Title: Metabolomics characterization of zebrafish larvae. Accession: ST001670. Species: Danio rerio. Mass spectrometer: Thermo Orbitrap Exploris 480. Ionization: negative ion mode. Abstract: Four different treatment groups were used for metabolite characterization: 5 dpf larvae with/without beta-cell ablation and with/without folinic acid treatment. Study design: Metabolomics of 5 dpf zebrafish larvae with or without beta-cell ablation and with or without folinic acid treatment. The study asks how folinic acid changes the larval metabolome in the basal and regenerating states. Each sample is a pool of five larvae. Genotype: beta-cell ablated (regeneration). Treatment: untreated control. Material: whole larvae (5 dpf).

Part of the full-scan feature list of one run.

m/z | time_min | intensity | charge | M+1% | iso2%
223.020 | 12.16 | 1.0e5 | - | - | -
143.071 | 12.16 | 6.7e4 | - | - | -
126.965 | 12.20 | 4.4e5 | - | - | -
202.091 | 12.20 | 7.1e4 | - | - | -
96.970 | 12.27 | 5.3e5 | - | - | -
101.024 | 12.27 | 1.7e5 | - | - | -
176.936 | 12.28 | 2.6e5 | - | - | -
89.024 | 12.30 | 1.5e5 | - | - | -
105.019 | 12.33 | 1.2e5 | - | - | -
87.009 | 12.35 | 9.3e4 | - | - | -
215.960 | 12.40 | 1.2e5 | - | - | -
96.970 | 12.41 | 4.7e5 | - | - | -
232.975 | 12.41 | 1.6e5 | - | - | -
95.025 | 12.41 | 8.2e4 | - | - | -
174.992 | 12.43 | 8.9e4 | - | - | -
158.893 | 12.43 | 8.2e4 | - | - | -
85.004 | 12.46 | 2.7e5 | - | - | -
202.987 | 12.49 | 4.3e5 | - | - | -
120.032 | 12.49 | 2.4e5 | - | - | -
218.006 | 12.49 | 1.4e5 | - | - | -
116.929 | 12.50 | 2.8e5 | - | - | -
101.024 | 12.50 | 1.8e5 | - | - | -
202.091 | 12.50 | 6.1e4 | - | - | -
112.986 | 12.52 | 3.1e5 | - | - | -
135.045 | 12.52 | 7.3e4 | - | - | -
121.029 | 12.54 | 3.2e5 | - | - | -
96.970 | 12.55 | 4.3e5 | - | - | -
238.870 | 12.56 | 5.1e5 | - | - | -
234.872 | 12.56 | 4.5e5 | - | - | -
237.871 | 12.56 | 4.5e5 | - | - | -
242.873 | 12.56 | 3.0e5 | - | - | -
239.871 | 12.56 | 2.8e5 | - | - | -
236.870 | 12.56 | 2.7e5 | - | - | -
116.929 | 12.56 | 2.7e5 | - | - | -
160.893 | 12.56 | 1.9e5 | - | - | -
159.894 | 12.56 | 1.8e5 | - | - | -
156.895 | 12.56 | 1.6e5 | - | - | -
164.895 | 12.56 | 1.0e5 | - | - | -
169.995 | 12.56 | 8.2e4 | - | - | -
126.965 | 12.59 | 4.8e5 | - | - | -
85.004 | 12.59 | 2.9e5 | - | - | -
147.959 | 12.59 | 1.7e5 | - | - | -
93.021 | 12.59 | 1.4e5 | - | - | -
202.091 | 12.59 | 6.9e4 | - | - | -
94.981 | 12.60 | 1.3e5 | - | - | -
162.893 | 12.65 | 2.4e5 | - | - | -
89.024 | 12.65 | 1.7e5 | - | - | -
116.929 | 12.67 | 3.7e5 | - | - | -
112.986 | 12.67 | 2.9e5 | - | - | -
80.002 | 12.67 | 7.3e4 | - | - | -
103.042 | 12.67 | 6.3e4 | - | - | -
202.091 | 12.67 | 6.2e4 | - | - | -
126.965 | 12.69 | 4.6e5 | - | - | -
161.894 | 12.69 | 1.1e5 | - | - | -
158.893 | 12.69 | 8.8e4 | - | - | -
299.006 | 12.69 | 8.3e4 | - | - | -
202.066 | 12.69 | 6.8e4 | - | - | -
85.004 | 12.78 | 2.1e5 | - | - | -
184.010 | 12.81 | 4.6e5 | - | - | -
186.008 | 12.81 | 7.5e4 | - | - | -
151.040 | 12.82 | 6.0e4 | - | - | -
203.023 | 12.83 | 2.4e5 | 1 | 8 | -
116.929 | 12.84 | 5.0e5 | - | - | -
236.992 | 12.84 | 8.6e4 | - | - | -
232.979 | 12.84 | 7.3e4 | - | - | -
188.011 | 12.84 | 6.1e4 | - | - | -
171.103 | 12.86 | 1.0e5 | - | - | -
129.056 | 12.88 | 9.9e4 | - | - | -
91.004 | 12.88 | 8.9e4 | - | - | -
105.019 | 12.89 | 1.2e5 | - | - | -
272.883 | 12.91 | 2.3e5 | - | - | -
195.906 | 12.91 | 2.2e5 | - | - | -
157.087 | 12.91 | 1.2e5 | - | - | -
97.041 | 12.91 | 6.7e4 | - | - | -
101.024 | 12.92 | 1.7e5 | - | - | -
283.264 | 12.93 | 1.2e5 | - | - | -
116.072 | 12.93 | 6.2e4 | - | - | -
94.981 | 12.94 | 1.2e5 | - | - | -
283.029 | 12.94 | 8.3e4 | 1 | 21 | -
161.046 | 12.96 | 1.1e5 | - | - | -
87.009 | 12.96 | 9.6e4 | - | - | -
187.010 | 12.98 | 3.9e5 | - | - | -
143.916 | 12.98 | 2.6e5 | - | - | -
273.891 | 12.98 | 1.1e5 | - | - | -
142.020 | 12.98 | 7.9e4 | - | - | -
185.963 | 12.99 | 1.0e5 | - | - | -
126.965 | 13.10 | 4.6e5 | - | - | -
80.002 | 13.10 | 6.5e4 | - | - | -
120.032 | 13.24 | 1.7e5 | - | - | -
126.965 | 13.30 | 4.1e5 | - | - | -
126.965 | 13.35 | 4.8e5 | - | - | -
120.032 | 13.35 | 2.5e5 | - | - | -
202.089 | 13.35 | 8.5e4 | - | - | -
126.965 | 13.41 | 3.9e5 | - | - | -
126.965 | 13.52 | 4.4e5 | - | - | -
93.021 | 13.52 | 1.1e5 | - | - | -
120.032 | 13.93 | 2.1e5 | - | - | -
80.002 | 13.93 | 6.2e4 | - | - | -
120.032 | 14.11 | 1.9e5 | - | - | -
126.965 | 14.18 | 3.6e5 | - | - | -
